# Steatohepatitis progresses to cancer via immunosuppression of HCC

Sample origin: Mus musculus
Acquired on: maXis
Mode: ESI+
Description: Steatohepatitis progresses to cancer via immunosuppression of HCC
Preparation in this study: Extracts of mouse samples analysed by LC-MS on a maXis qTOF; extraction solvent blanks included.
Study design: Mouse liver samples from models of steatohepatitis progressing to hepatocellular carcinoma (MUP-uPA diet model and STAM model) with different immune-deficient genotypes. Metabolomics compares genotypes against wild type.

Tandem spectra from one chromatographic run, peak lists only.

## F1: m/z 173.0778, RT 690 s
173.0796|100%
151.9403|14%
150.0141|14%
125.9638|13%
148.9400|11%
150.9270|11%
92.8931|11%
130.9425|9%
133.9332|8%

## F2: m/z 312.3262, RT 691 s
312.3293|100%
292.8896|9%
307.8895|7%
230.1470|6%
310.3056|6%
136.0620|6%
139.1159|6%
185.1249|6%
258.2029|6%
114.1352|5%
192.0776|5%
127.1123|5%
244.9172|5%
220.8710|5%

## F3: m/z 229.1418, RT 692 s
229.1453|100%
145.9532|21%
130.9987|17%
163.9617|13%
167.1027|12%
119.9762|11%
176.1255|11%
146.0713|10%
107.0849|10%
186.9789|8%
129.9719|7%
133.9714|6%

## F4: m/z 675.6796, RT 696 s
338.3423|100%
538.5197|56%
339.3447|30%
184.0734|24%
539.5246|15%
300.2893|13%
673.4908|9%
204.0844|8%
366.1356|8%
673.8625|8%
321.3164|8%
264.2702|7%
186.0748|7%
303.3024|6%
673.3608|6%
282.2803|5%
355.2632|5%
144.0646|5%
137.1311|4%
135.1134|4%
356.2668|4%
97.1001|4%

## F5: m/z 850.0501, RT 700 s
808.0001|100%
809.0044|23%
850.0491|23%
675.9609|12%
250.2636|10%
543.9520|9%
846.4724|8%
525.5111|8%
245.9338|8%
476.4975|7%
204.0977|7%
846.5861|6%
281.0565|6%
243.1509|6%
320.9195|6%
563.9753|6%
845.5638|6%
848.5396|6%
361.9565|6%
789.5099|6%
148.0138|5%
247.9611|5%

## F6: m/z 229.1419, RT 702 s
229.1421|100%
211.1248|26%
160.0429|17%
159.9482|15%
179.1430|14%
215.0380|13%
212.1310|11%
146.9489|11%
185.1063|11%
186.1261|10%
146.0644|8%
196.1000|8%
120.9723|5%

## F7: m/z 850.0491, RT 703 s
808.0032|100%
850.0408|27%
809.0037|7%
245.9351|7%
847.5044|7%
675.9790|6%
846.5613|5%
431.9416|5%
755.5859|5%
411.0014|4%
451.7103|4%
151.0987|4%
345.1656|4%
809.3447|4%
93.0699|4%
150.0312|4%
506.4977|4%
575.4639|4%
406.1548|4%
563.9652|4%
198.0592|3%
393.2224|3%

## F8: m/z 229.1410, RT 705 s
229.1397|100%
163.9636|14%
181.9706|12%
119.9761|11%
204.9595|10%
165.0918|10%
186.9501|9%

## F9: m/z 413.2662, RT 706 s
413.2682|100%
212.2337|14%
301.1430|11%
121.1019|11%
271.2460|11%
119.0899|10%
171.0135|9%
387.2512|9%
337.2775|9%
124.9660|8%
411.3137|8%
106.0505|8%
217.1518|8%
411.2476|8%
95.0835|7%
243.8955|7%
259.2046|7%
324.7884|7%
369.9843|7%
396.2922|7%
122.0933|7%
149.1353|7%

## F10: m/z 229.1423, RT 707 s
229.1403|100%
184.8870|13%
139.9446|12%
115.9625|9%
189.1189|9%
200.1174|9%
148.0848|8%

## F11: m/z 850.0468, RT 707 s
808.0018|100%
850.0540|29%
808.9943|18%
359.9419|8%
563.9754|7%
807.8440|6%
846.5244|6%
543.9526|6%
523.9515|6%
746.3670|6%
223.0936|5%
789.4323|5%
761.9737|5%
385.1686|5%
232.1704|5%
561.9552|5%
502.2769|4%
646.3358|4%
778.4876|4%
848.5265|4%
127.0752|4%
184.0789|4%

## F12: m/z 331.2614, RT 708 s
331.2643|100%
289.1595|27%
91.0500|22%
203.8606|19%
164.9060|16%
121.0649|14%
273.1496|14%
321.1604|12%
247.8549|11%
259.1103|11%
167.8738|11%
229.1124|11%
197.9958|10%
197.8573|10%
329.2280|9%
216.0672|9%
308.9047|9%
161.9814|8%
246.9949|8%
165.0913|8%
233.0503|8%
312.6897|6%

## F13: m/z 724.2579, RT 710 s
683.2304|100%
684.2374|41%
685.2319|39%
724.2510|17%
686.2300|17%
667.1992|14%
359.0515|11%
184.0712|10%
722.5173|9%
226.9542|9%
687.2576|6%
333.0353|6%
431.3228|6%
449.0776|6%
433.1066|5%
351.0376|5%
721.5002|5%
668.1979|5%
669.2057|5%
482.3670|5%
721.4597|5%
415.1062|4%

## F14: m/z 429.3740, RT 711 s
429.3741|100%
393.3494|13%
427.3054|10%
139.0648|10%
275.2699|9%
177.1281|8%
203.0843|8%
175.0964|7%
201.1684|7%
169.1054|7%
80.9826|7%
182.8952|7%
272.2079|7%
124.0131|6%
219.2017|6%
231.0495|6%
133.0907|6%
163.1083|6%
385.3411|6%
85.0978|5%
206.1611|5%
364.8178|5%

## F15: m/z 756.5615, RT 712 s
756.5614|100%
502.3346|2%
264.2668|2%
502.3683|1%
753.5769|1%
353.2841|1%
754.5929|1%
595.5034|1%
592.3478|1%
204.0806|1%
753.4565|1%
216.1949|1%
623.3810|1%
123.1055|1%
137.1333|1%
289.1833|1%
490.7917|1%
184.0708|1%
298.2746|1%
132.0995|1%
144.0659|1%
579.9498|1%

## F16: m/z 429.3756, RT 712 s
429.3750|100%
427.3028|27%
427.2456|10%
136.0765|6%
214.9869|5%
81.0677|5%
149.1366|5%
323.3122|5%
231.1567|4%
260.9505|4%
133.1059|4%
135.0786|4%
158.9678|4%
159.1177|4%
268.0204|4%
411.3420|4%
424.4276|4%
131.0626|4%
163.1092|4%
144.0946|4%
375.3647|4%
173.1357|4%

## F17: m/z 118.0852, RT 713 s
118.0851|100%
96.0018|11%
115.9630|9%

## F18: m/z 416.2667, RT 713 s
395.7534|100%
405.2587|58%
404.7604|45%
396.2565|43%
405.7457|41%
145.0487|32%
97.0265|28%
396.7541|27%
85.0269|25%
374.2173|25%
191.0323|23%
406.2624|21%
128.0446|18%
270.2785|18%
396.6927|18%
407.7785|18%
394.7831|18%
388.2012|17%
283.1523|16%
356.2012|16%
397.2621|16%
244.0403|16%

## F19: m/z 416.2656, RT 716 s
404.7637|100%
395.7564|41%
405.2617|36%
396.7542|32%
219.0302|25%
405.7511|21%
414.2705|19%
368.7378|18%
99.0778|17%
169.0193|16%
375.4603|16%
407.2613|16%
163.0134|15%
394.2564|15%
218.9805|14%
274.0733|14%
395.2614|14%
398.7384|14%
162.0176|14%
396.2585|13%
157.1060|13%
396.4803|12%

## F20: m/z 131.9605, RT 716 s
121.9646|100%
131.9620|20%
86.0928|19%
111.0187|7%
88.0015|3%
98.9489|3%
115.9629|2%
112.0163|1%

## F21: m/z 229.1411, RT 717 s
229.1413|100%
186.9792|16%
211.1268|14%
142.9894|11%
163.9587|9%
209.0280|9%
171.1174|9%
204.9886|8%
129.9731|6%
119.9720|5%
80.9461|4%

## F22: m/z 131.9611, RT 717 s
121.9657|100%
86.0952|23%
131.9608|17%
97.0100|6%
88.0022|4%
111.0183|4%
109.0032|4%
107.0087|3%
112.0157|3%
121.0206|3%
123.9613|2%
109.0173|2%
106.0213|2%
120.0258|2%
122.9642|2%
110.8862|2%
115.9658|2%
117.9153|2%
103.9512|1%

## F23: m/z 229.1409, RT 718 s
229.1424|100%
175.1365|16%
156.9839|14%
167.9688|13%
204.9535|13%
180.9909|11%
142.9887|10%
147.0794|10%
186.9860|10%
219.0609|10%
182.9612|8%
184.8804|8%
116.9497|7%
149.0932|7%
163.9665|7%
125.0973|6%
189.1223|6%

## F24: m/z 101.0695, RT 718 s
101.0698|100%
98.0055|25%
89.0016|13%

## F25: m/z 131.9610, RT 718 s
121.9652|100%
86.0944|9%
88.0050|5%
131.9610|4%
98.0044|3%
106.0152|3%
112.0137|2%
120.9748|2%
97.0090|2%
120.0294|2%
117.9586|2%
87.0990|1%
123.9866|1%

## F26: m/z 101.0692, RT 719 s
101.0699|100%
98.0050|10%
88.9995|3%

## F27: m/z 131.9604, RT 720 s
121.9644|100%
86.0948|15%
131.9599|13%
123.9626|10%
111.0197|4%
118.9658|4%
89.0001|2%
115.9630|2%
124.0144|2%
109.0156|2%
99.8825|1%

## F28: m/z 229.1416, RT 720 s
229.1426|100%
90.9778|8%
163.9663|7%
186.9746|6%
184.0212|6%
195.9910|6%
114.0607|6%
184.0840|5%
184.8826|5%
155.9690|5%
83.0186|3%

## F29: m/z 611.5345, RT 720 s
611.5353|100%
115.0851|25%
369.3127|13%
184.0711|13%
335.1461|13%
351.3025|12%
609.3303|12%
338.1729|8%
352.2929|8%
387.3212|8%
116.0695|7%
145.1054|7%
609.3677|7%
219.2131|6%
608.4695|6%
181.0316|6%
370.3192|6%
161.1344|6%
357.3145|5%
419.3480|5%
264.2494|5%
159.0812|5%

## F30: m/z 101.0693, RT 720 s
101.0682|100%
98.0109|11%
88.9996|10%
97.9948|6%

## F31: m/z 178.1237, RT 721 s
178.1221|100%
137.9185|16%
119.0467|16%
120.0527|10%
135.1140|8%
162.0211|7%
135.9241|5%
168.9778|4%

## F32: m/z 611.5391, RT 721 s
611.5402|100%
115.0844|34%
351.3167|18%
369.3172|16%
357.3093|14%
609.5048|13%
184.0733|12%
352.2852|12%
608.4653|11%
609.3185|9%
173.1370|7%
337.1399|7%
429.2170|6%
609.4591|6%
212.0418|6%
387.3253|6%
415.3203|6%
116.0638|6%
265.0761|6%
341.2287|6%
553.3459|6%
98.9836|6%

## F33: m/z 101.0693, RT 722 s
101.0689|100%
88.9982|4%
98.9976|3%

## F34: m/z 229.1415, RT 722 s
229.1437|100%
148.9520|14%
148.1179|13%
186.9694|13%
158.9674|11%
119.9721|11%
107.0574|10%
211.1224|9%
163.9662|9%
188.1039|9%
196.1297|9%
200.9711|9%
82.9421|8%
148.0881|8%
204.9939|7%
163.9435|5%

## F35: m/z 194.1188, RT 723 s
194.1158|100%
135.0463|32%
150.9875|13%
153.0305|12%
153.9414|11%
120.0859|9%
151.9499|8%
137.0262|7%
152.9340|6%

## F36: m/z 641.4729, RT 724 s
641.4757|100%
639.4676|11%
602.4215|7%
122.1026|6%
496.3069|5%
497.4590|5%
519.4390|5%
375.8790|5%
323.3081|5%
585.4846|5%
603.4949|5%
95.0834|4%
496.4396|4%
638.4271|4%
638.5503|4%
639.7999|4%
132.0821|4%
425.3155|4%
430.3747|4%
625.4736|4%
167.1134|4%
477.2688|4%

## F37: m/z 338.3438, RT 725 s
338.3450|100%
256.9080|8%
156.1365|7%
321.3105|7%
326.2197|7%
266.8581|7%
134.0971|6%
192.0710|6%
258.1484|6%
302.1775|6%
314.6965|6%
97.0994|6%
238.2306|6%
255.1225|6%
206.1568|6%
81.0675|6%
336.3035|5%
114.0942|5%
137.1303|5%
97.0636|5%
98.0646|5%
303.3086|5%

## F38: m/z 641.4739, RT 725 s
641.4780|100%
639.4589|22%
602.4246|10%
639.3740|6%
143.9818|6%
497.4510|5%
601.4413|5%
275.1704|4%
627.5037|4%
623.4752|4%
588.5225|4%
245.2261|3%
354.3085|3%
277.2186|3%
452.6513|3%
567.7953|3%
574.1942|3%
192.1413|3%
425.3055|3%
638.5161|3%
233.0572|3%
398.2191|3%

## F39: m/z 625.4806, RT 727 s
625.4762|100%
623.4608|54%
622.4477|25%
623.4076|17%
342.2174|13%
623.3416|12%
171.0991|10%
568.0706|8%
219.1291|8%
327.2276|8%
221.1021|7%
606.5095|7%
622.3377|7%
148.0780|6%
475.9932|6%
541.6763|6%
206.1606|6%
318.2167|6%
605.4492|6%
168.0748|6%
552.4664|6%
301.2217|5%

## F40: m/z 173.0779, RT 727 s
173.0818|100%
148.9745|21%
130.9345|5%

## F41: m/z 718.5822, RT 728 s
556.5311|100%
538.5222|44%
184.0732|36%
557.5355|25%
318.2970|21%
282.2805|20%
539.5173|14%
264.2678|12%
718.5809|12%
557.4642|10%
558.5225|10%
716.5452|9%
300.2942|9%
520.5046|8%
270.2794|7%
601.4282|7%
265.2650|5%
540.5417|5%
715.4883|5%
173.0550|5%
715.5864|5%
305.2615|4%

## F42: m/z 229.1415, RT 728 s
229.1425|100%
211.1228|5%
185.0242|5%
149.0711|4%
168.9824|4%
148.0872|4%
213.1204|4%

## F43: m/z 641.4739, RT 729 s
641.4767|100%
639.4542|14%
602.4346|7%
601.4163|4%
605.4560|3%
638.4802|3%
606.5054|3%
369.1908|3%
500.8501|3%
519.0989|3%
638.6136|3%
152.9729|2%
305.2498|2%
481.0121|2%
603.4190|2%
618.4161|2%
265.0903|2%
637.6251|2%
101.0650|2%
185.9927|2%
239.0611|2%
346.2452|2%

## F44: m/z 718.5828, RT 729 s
556.5314|100%
184.0752|37%
557.5293|29%
538.5206|28%
300.2848|11%
282.2796|9%
715.5540|9%
539.5219|8%
318.3011|7%
601.4144|5%
579.4438|5%
264.2649|5%
520.5081|5%
558.5284|5%
124.9996|4%
283.2842|4%
502.5092|4%
715.4360|4%
716.4931|4%
601.3029|4%
602.4075|4%
265.2507|3%

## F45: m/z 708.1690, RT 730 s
708.1730|100%
357.0667|20%
706.5400|19%
302.0517|16%
227.0448|15%
373.1020|15%
169.0532|15%
225.0612|14%
286.0201|13%
225.0432|12%
706.0072|12%
359.0292|11%
372.1040|11%
320.2230|11%
358.0654|11%
381.1469|11%
699.1620|11%
287.0087|11%
521.3684|11%
431.0837|10%
223.0645|10%
359.0682|10%

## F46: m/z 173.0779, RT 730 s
173.0781|100%
150.9725|11%
169.9492|8%
155.0699|7%
77.0356|6%
158.9709|6%
159.0892|6%

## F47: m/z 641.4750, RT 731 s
641.4764|100%
639.4457|7%
603.4297|5%
639.3942|3%
639.4889|3%
601.4138|3%
371.3440|3%
602.4209|3%
623.4798|2%
521.3585|2%
164.1533|2%
337.1608|2%
275.0699|2%
638.4578|2%
172.9862|2%
604.5189|2%
605.4584|2%
557.4164|2%
569.3838|2%
625.4773|2%
638.6299|2%
279.1592|2%

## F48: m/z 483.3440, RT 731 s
483.3440|100%
441.2971|8%
442.2981|8%
322.6750|6%
481.2552|6%
237.0906|5%
468.3076|5%
177.1098|5%
184.8961|5%
163.0794|5%
250.9872|5%
481.4042|5%
165.0042|4%
427.2746|4%
90.9728|4%
469.3238|4%
272.9412|4%
91.0380|4%
135.1101|4%
193.0836|4%
243.0598|4%
316.9486|4%

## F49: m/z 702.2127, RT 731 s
371.1030|100%
355.0714|65%
445.1232|57%
299.0614|56%
429.0886|42%
285.0112|39%
372.1011|39%
223.0636|38%
359.0309|33%
373.0990|26%
431.0892|26%
297.0839|24%
446.1166|23%
356.0704|21%
281.0518|18%
447.1141|17%
699.5269|15%
298.0847|14%
702.2122|11%
225.0412|11%
225.0569|10%
224.0628|9%

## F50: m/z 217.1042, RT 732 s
217.1071|100%
177.1112|10%
200.0460|10%
86.0563|10%
151.9393|10%
135.9251|9%
133.9261|8%
80.9443|8%
171.9454|7%
161.9316|6%
133.9083|6%

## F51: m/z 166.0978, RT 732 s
166.0944|100%
124.0877|33%
84.0565|13%
123.0864|13%
150.0673|13%
148.0816|10%
82.0635|10%
110.0609|8%
125.0892|8%
125.0618|6%

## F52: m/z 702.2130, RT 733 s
371.1033|100%
299.0625|49%
297.0824|39%
445.1219|38%
355.0709|33%
223.0632|32%
372.1040|30%
281.0493|27%
225.0424|26%
356.0714|24%
373.1056|23%
429.0878|22%
300.0584|22%
266.9985|21%
360.0293|19%
226.0477|18%
700.5219|17%
699.5158|16%
285.0042|15%
446.1170|15%
167.0542|15%
184.0722|14%

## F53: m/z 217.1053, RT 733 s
217.1064|100%
135.9269|14%
151.9389|14%
112.9553|8%
80.9478|8%
202.9783|7%
133.9150|7%
157.0239|7%
133.9304|6%
192.9643|6%
146.0660|6%
169.9480|5%

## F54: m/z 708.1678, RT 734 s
708.1661|100%
374.1066|16%
706.4911|14%
447.1100|14%
357.0639|14%
706.5577|14%
297.0774|13%
705.4565|13%
300.0554|12%
625.4904|11%
579.9443|10%
225.0416|10%
227.0388|9%
299.0858|9%
303.2260|9%
446.1279|9%
579.9875|9%
704.4819|9%
302.0339|9%
427.7332|9%
81.0727|8%
356.0826|8%

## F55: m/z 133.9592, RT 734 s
123.9629|100%
133.9564|13%
89.0026|9%
89.9999|9%
87.1028|8%
115.9592|7%
107.0094|7%
120.9104|7%
107.9435|6%
117.9588|6%
120.0608|5%
122.9608|5%
124.9627|4%

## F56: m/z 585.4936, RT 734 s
583.4692|100%
95.0844|69%
567.4755|65%
173.1310|38%
582.4736|37%
149.0978|37%
189.1647|33%
582.4174|30%
201.1661|28%
279.2279|28%
149.1247|26%
465.3710|26%
359.2908|24%
565.4561|24%
566.5829|24%
175.1097|21%
231.2083|21%
362.3106|21%
528.4777|21%
565.2366|21%
297.2308|21%
582.3729|21%

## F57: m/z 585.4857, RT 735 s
585.4872|100%
583.4759|34%
546.5078|12%
95.0845|12%
567.4742|11%
121.0993|10%
187.1455|10%
167.1071|10%
119.0836|10%
521.4384|9%
189.1683|8%
347.2946|7%
491.4206|7%
160.1084|7%
161.1331|7%
205.0382|7%
582.3663|7%
278.2230|6%
106.0665|6%
279.2206|6%
528.4937|6%
363.3237|6%

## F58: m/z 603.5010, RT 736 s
601.4790|100%
585.4924|59%
603.4925|51%
601.4160|43%
587.5025|32%
600.4668|32%
324.2002|29%
279.2393|26%
567.4818|24%
175.1456|22%
586.5004|21%
391.3637|19%
600.4313|19%
119.0828|16%
325.2078|16%
417.3769|14%
277.2156|14%
209.1566|13%
289.2202|12%
296.2087|12%
327.2274|12%
491.3966|12%

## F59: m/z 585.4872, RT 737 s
585.4893|100%
583.4661|22%
582.4582|10%
567.4802|9%
135.1155|9%
95.0844|8%
161.1342|7%
565.4654|7%
149.1341|7%
582.4159|6%
97.0626|6%
121.1019|6%
133.1028|6%
149.1047|6%
191.1486|5%
307.2514|5%
425.3098|5%
457.2691|5%
583.2252|5%
325.2155|5%
569.4775|5%
539.4361|5%

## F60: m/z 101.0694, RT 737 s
101.0693|100%
98.0063|29%

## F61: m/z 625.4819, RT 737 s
625.4832|100%
623.4638|58%
346.2456|7%
607.4714|7%
623.3832|7%
318.2129|6%
622.4569|6%
622.0295|5%
344.2308|4%
324.2050|4%
267.1347|4%
346.2119|4%
589.3978|4%
231.0156|4%
256.8710|4%
123.0768|3%
345.1390|3%
179.1014|3%
238.7900|3%
301.2580|3%
533.4791|3%
584.3044|3%

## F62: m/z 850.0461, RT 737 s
807.9984|100%
850.0568|39%
809.0008|27%
523.9549|15%
675.9685|9%
804.6287|8%
175.9927|7%
474.8070|7%
203.1272|7%
302.2115|6%
626.5105|6%
296.9498|6%
790.3359|6%
797.4245|6%
525.3201|6%
847.9793|5%
133.1023|5%
566.9460|5%
709.4619|5%
635.9666|5%
829.4990|5%
203.1775|5%

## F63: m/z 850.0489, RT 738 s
807.9996|100%
850.0502|40%
808.9969|21%
563.9688|11%
810.0027|8%
655.9590|7%
846.6290|5%
329.2531|5%
195.1509|5%
815.4783|5%
318.2998|5%
807.8932|5%
382.1591|5%
436.9708|4%
847.6354|4%
167.9440|4%
248.9285|4%
794.3522|4%
407.9340|4%
570.3211|4%
807.8038|4%
176.9653|4%
